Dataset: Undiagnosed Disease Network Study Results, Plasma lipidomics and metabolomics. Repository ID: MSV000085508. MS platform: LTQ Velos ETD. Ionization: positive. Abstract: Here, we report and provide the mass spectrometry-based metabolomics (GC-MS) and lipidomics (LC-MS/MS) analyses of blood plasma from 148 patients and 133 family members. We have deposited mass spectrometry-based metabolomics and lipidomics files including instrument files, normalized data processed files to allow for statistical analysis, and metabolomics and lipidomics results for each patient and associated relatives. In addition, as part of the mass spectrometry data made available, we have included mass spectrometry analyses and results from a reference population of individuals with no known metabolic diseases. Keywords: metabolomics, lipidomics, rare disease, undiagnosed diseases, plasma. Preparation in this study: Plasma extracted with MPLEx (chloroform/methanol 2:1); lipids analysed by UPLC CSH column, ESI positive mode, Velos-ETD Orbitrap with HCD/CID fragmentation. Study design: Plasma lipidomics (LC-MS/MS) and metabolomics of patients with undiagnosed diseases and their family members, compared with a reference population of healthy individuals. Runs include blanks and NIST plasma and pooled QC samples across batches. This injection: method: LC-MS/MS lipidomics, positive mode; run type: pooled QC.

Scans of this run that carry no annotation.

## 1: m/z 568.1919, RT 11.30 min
mz,intensity
118.147,5
118.151,5
133.086,14
196.926,7
311.295,72
312.299,100
313.301,23
355.070,10
356.308,7
469.073,7

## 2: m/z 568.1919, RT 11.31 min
mz,intensity
311.207,5
312.379,7
363.095,2
371.053,39
429.275,2
503.226,2
507.322,3
508.282,2
518.555,8
519.207,100
523.433,2
533.388,3
549.399,5
550.494,56
551.459,42

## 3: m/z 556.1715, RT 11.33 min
mz,intensity
223.016,43
225.023,20
243.019,2
281.069,5
297.044,16
299.127,6
311.354,2
354.944,3
371.090,100
425.328,3
537.464,5
538.426,12
539.372,30
547.112,4

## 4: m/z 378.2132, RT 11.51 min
mz,intensity
95.108,17
98.996,35
109.067,14
113.088,22
115.065,24
123.052,33
137.170,13
141.023,25
157.145,35
169.089,8
205.125,8
231.173,8
248.231,35
290.293,8
315.160,11
318.204,24
333.211,9
334.306,9
342.281,8
343.180,27
360.381,100
361.242,79

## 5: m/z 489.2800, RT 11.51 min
mz,intensity
95.085,4
109.101,4
123.042,7
123.117,3
133.086,4
137.058,4
148.998,4
181.084,4
197.078,5
204.981,32
211.093,3
222.992,26
246.991,4
255.122,5
265.004,8
283.116,6
291.127,5
317.107,84
335.117,100
353.128,10
377.127,8
400.985,10

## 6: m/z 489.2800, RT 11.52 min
mz,intensity
255.181,8
264.918,10
269.136,10
283.084,10
317.045,76
329.292,8
335.124,18
359.039,21
377.054,100
389.256,9
401.115,34
415.127,17
429.384,19
431.299,15
443.079,8
445.263,11
453.272,9
454.238,10
470.356,21
471.342,100
472.343,33
480.850,23

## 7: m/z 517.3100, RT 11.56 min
mz,intensity
181.139,8
255.083,22
269.204,10
313.223,9
327.306,13
329.242,11
331.291,8
341.248,10
385.190,16
387.283,28
429.287,17
443.339,13
457.240,34
459.309,24
471.432,11
473.439,11
481.513,19
482.325,16
499.338,100
500.397,57
501.232,39
508.954,14

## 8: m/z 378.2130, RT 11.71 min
mz,intensity
97.080,38
99.076,59
101.065,18
111.125,20
113.053,21
115.157,38
123.095,21
139.107,10
151.159,11
157.040,36
195.210,10
247.980,18
290.085,15
315.270,10
318.170,20
320.320,10
333.271,10
342.275,10
343.251,14
359.401,11
360.313,100
361.211,67

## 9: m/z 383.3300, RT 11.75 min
mz,intensity
123.146,12
137.045,13
157.096,10
195.130,11
209.082,9
211.134,7
237.197,10
247.268,10
251.127,12
253.130,28
267.103,9
281.223,8
295.155,30
309.266,11
323.197,89
324.227,18
325.171,9
337.261,12
341.190,9
347.251,11
365.247,100
366.208,8

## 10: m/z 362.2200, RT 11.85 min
mz,intensity
95.123,4
97.116,10
99.004,16
101.014,10
113.087,16
115.138,9
123.106,12
157.033,13
181.177,4
232.136,5
243.157,4
260.181,5
285.167,4
295.177,4
299.017,11
302.157,9
317.293,5
326.329,5
327.226,16
343.396,7
344.283,27
345.216,100

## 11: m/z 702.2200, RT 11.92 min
mz,intensity
207.004,4
223.066,22
225.031,4
281.076,8
297.067,19
299.092,3
314.966,8
355.156,18
371.081,53
429.068,43
445.120,96
463.066,8
519.135,10
651.018,9
665.985,10
667.135,100
684.497,5
685.396,9

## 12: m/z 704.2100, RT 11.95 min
mz,intensity
223.059,14
224.129,7
225.106,8
297.061,14
299.044,8
355.121,11
357.071,12
371.083,26
372.124,12
373.147,29
429.054,13
430.066,9
431.118,33
445.140,28
446.110,27
447.082,71
465.221,7
653.248,9
668.344,18
669.194,100
686.506,5
687.449,6

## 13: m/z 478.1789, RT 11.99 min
mz,intensity
113.100,3
123.135,3
157.113,5
171.191,3
297.142,8
348.197,4
371.102,100
409.500,3
410.380,10
418.394,3
420.281,4
427.483,3
428.373,3
441.508,13
442.527,20
443.382,6
445.545,4
446.508,3
459.500,18
460.422,24
461.401,38
469.488,4

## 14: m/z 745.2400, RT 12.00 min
mz,intensity
368.200,10
369.270,12
375.199,12
385.208,12
439.156,9
467.212,10
483.309,10
501.273,14
515.295,18
531.405,12
545.390,10
601.550,11
615.440,23
625.490,10
631.333,12
645.427,10
651.568,9
657.583,21
685.535,33
687.509,13
727.397,100
728.560,50

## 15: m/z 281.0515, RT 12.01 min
mz,intensity
123.149,9
137.145,3
165.045,5
167.023,4
169.176,6
175.206,4
179.137,2
181.201,3
193.229,13
203.128,4
205.235,4
209.074,3
221.107,15
223.140,13
235.224,24
237.081,4
239.251,3
245.214,12
253.291,7
262.268,6
263.177,100
264.247,4

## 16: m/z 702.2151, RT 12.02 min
mz,intensity
129.932,4
149.046,13
170.994,4
211.938,4
223.064,31
225.043,10
239.299,4
248.981,6
266.998,10
281.051,24
285.010,24
297.081,4
299.062,17
323.036,4
341.018,31
355.071,100
359.029,29
429.086,13
472.493,4
493.715,4
566.605,4
571.033,4

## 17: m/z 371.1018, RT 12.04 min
mz,intensity
101.060,2
111.044,4
129.055,4
149.045,5
267.000,39
268.978,5
281.051,9
285.010,100
299.062,5
339.038,3
355.071,73

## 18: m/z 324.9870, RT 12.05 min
mz,intensity
123.080,13
137.096,11
153.156,6
167.164,7
177.218,6
179.146,8
181.046,8
193.104,6
195.032,7
197.127,7
209.098,9
211.082,5
225.165,7
237.041,17
251.183,6
263.276,5
265.227,22
267.173,12
279.229,21
289.299,12
306.244,21
307.218,100

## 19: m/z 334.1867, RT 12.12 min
mz,intensity
97.066,35
99.123,16
101.115,28
113.137,32
115.137,19
123.167,12
127.058,6
141.098,11
149.147,17
155.150,9
157.133,21
169.150,25
171.083,14
215.181,21
229.043,8
243.088,6
274.244,11
288.317,8
290.184,6
299.170,19
316.213,73
317.129,100

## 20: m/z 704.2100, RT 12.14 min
mz,intensity
223.101,14
224.008,5
225.096,8
283.238,7
297.120,5
355.084,12
371.095,22
372.175,13
373.194,30
429.055,5
431.205,19
444.515,6
445.158,26
446.157,20
447.154,44
521.245,7
653.260,6
668.261,15
669.133,100
685.783,7
686.686,28
687.586,10

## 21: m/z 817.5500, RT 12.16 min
mz,intensity
219.164,7
576.284,61
632.261,100
632.961,3
688.317,26

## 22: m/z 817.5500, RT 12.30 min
mz,intensity
219.130,7
576.277,58
630.751,2
632.316,100
687.584,5
688.435,23
799.599,2

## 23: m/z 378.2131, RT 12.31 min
mz,intensity
85.066,12
95.021,12
99.086,43
101.141,23
109.131,11
111.136,24
113.119,30
115.150,39
123.112,20
138.940,9
141.115,19
142.061,13
157.037,38
248.160,28
315.193,11
318.047,23
320.178,9
334.185,10
343.212,18
350.173,12
360.293,66
361.180,100

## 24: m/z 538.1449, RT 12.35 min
mz,intensity
104.107,100
142.185,3
149.046,4
168.964,3
184.074,17
191.964,3
223.967,4
258.212,3
281.050,4
282.055,3
304.905,11
307.826,3
322.915,11
341.920,3
360.842,14
372.940,3
419.853,46
420.858,6
435.845,5
461.190,4
478.866,44
507.592,3

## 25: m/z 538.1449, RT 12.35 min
mz,intensity
237.250,2
251.207,3
295.293,3
307.194,2
335.301,4
407.337,5
408.378,4
419.778,6
421.127,2
423.399,4
437.377,3
477.445,4
478.246,6
479.038,10
480.318,6
493.435,5
502.424,3
503.384,3
505.152,3
519.528,15
520.969,100
521.686,9

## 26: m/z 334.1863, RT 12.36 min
mz,intensity
97.079,26
99.058,15
111.023,12
113.021,20
115.025,20
125.103,12
131.123,8
141.145,8
149.063,11
154.986,10
157.043,16
167.054,10
169.138,26
170.977,22
215.140,25
271.144,12
274.250,11
289.085,8
299.242,22
306.229,9
316.200,73
317.104,100

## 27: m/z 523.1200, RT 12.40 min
mz,intensity
223.102,36
224.117,16
225.067,27
265.208,8
281.038,43
282.037,28
283.049,61
297.113,19
299.044,54
300.134,16
301.057,35
351.205,8
365.298,8
393.314,8
409.320,10
435.304,15
463.252,27
465.398,17
487.380,11
504.675,49
505.282,100
506.263,11

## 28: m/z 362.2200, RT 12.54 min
mz,intensity
95.105,3
97.081,11
99.052,19
111.144,4
113.070,14
115.100,12
123.127,6
157.094,14
232.181,5
243.142,5
259.134,5
295.262,5
299.283,4
302.192,9
305.364,4
306.185,5
316.283,6
317.257,5
327.261,11
343.358,7
344.308,24
345.265,100

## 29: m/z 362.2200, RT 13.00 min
mz,intensity
97.123,12
111.098,6
113.045,12
115.099,11
123.039,6
132.156,4
139.139,4
141.136,5
157.108,14
171.127,5
181.111,4
215.238,5
232.212,8
243.243,6
299.225,4
302.305,5
317.238,5
327.215,13
343.285,5
344.330,33
345.182,100
345.815,4

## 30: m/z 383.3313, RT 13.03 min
mz,intensity
123.084,1
137.041,1
157.144,1
163.195,1
209.040,1
211.061,1
239.182,1
247.222,1
251.114,1
253.064,2
267.154,1
271.216,1
285.172,1
295.054,2
309.139,1
323.174,2
325.189,1
337.221,1
347.212,1
355.324,1
365.231,12
383.327,100
